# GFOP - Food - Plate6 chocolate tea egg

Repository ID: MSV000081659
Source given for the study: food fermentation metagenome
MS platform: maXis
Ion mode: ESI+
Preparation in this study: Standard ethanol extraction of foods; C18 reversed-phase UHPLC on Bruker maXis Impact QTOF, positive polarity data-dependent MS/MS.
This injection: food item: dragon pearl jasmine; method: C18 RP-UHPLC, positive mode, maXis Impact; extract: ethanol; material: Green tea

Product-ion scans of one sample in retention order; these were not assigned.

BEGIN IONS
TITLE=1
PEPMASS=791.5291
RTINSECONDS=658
791.529 100
615.497 5
536.294 4
535.290 10
535.233 2
511.291 10
507.296 2
483.297 2
190.903 4
184.073 7
END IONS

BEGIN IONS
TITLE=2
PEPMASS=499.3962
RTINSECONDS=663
499.396 100
496.573 5
END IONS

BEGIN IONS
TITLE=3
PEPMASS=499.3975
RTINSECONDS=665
499.397 100
496.572 8
END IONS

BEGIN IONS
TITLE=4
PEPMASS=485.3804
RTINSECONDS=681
485.380 100
END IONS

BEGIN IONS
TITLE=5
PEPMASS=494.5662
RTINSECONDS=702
494.566 100
381.797 3
END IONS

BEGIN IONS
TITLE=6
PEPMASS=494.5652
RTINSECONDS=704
494.566 100
336.803 4
END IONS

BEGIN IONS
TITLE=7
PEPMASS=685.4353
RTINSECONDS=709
685.435 100
END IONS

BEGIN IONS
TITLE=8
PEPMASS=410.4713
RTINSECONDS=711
410.473 100
END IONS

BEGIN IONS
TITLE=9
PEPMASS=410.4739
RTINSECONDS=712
410.474 100
END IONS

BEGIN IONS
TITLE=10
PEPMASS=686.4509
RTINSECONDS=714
686.447 100
671.450 6
671.114 4
670.784 5
394.241 4
END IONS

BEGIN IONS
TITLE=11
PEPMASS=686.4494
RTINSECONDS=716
686.449 100
684.452 5
END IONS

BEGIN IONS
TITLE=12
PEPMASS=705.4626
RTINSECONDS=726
705.465 100
481.306 10
END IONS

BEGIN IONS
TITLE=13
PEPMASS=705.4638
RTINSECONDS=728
705.468 100
690.789 7
649.407 5
452.285 8
394.242 5
END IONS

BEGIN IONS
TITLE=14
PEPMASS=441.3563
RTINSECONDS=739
441.356 100
438.503 14
135.004 4
END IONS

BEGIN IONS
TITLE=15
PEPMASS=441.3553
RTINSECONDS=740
441.356 100
439.508 4
439.383 3
438.505 13
END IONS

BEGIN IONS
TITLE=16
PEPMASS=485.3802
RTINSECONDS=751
485.382 100
END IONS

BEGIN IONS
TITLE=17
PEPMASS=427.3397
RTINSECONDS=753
427.341 100
425.491 8
425.358 6
425.265 7
424.491 11
90.978 9
END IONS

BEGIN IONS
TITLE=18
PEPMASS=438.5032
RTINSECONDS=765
438.503 100
135.000 11
END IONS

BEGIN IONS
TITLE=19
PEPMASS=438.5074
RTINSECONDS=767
438.503 100
135.003 6
END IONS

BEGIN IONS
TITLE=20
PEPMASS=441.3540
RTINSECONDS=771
441.354 100
439.506 16
438.504 30
135.004 4
END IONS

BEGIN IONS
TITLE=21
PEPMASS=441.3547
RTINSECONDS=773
441.355 100
439.504 17
438.504 33
135.003 5
END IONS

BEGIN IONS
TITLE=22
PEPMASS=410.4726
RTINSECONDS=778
410.472 100
272.974 6
END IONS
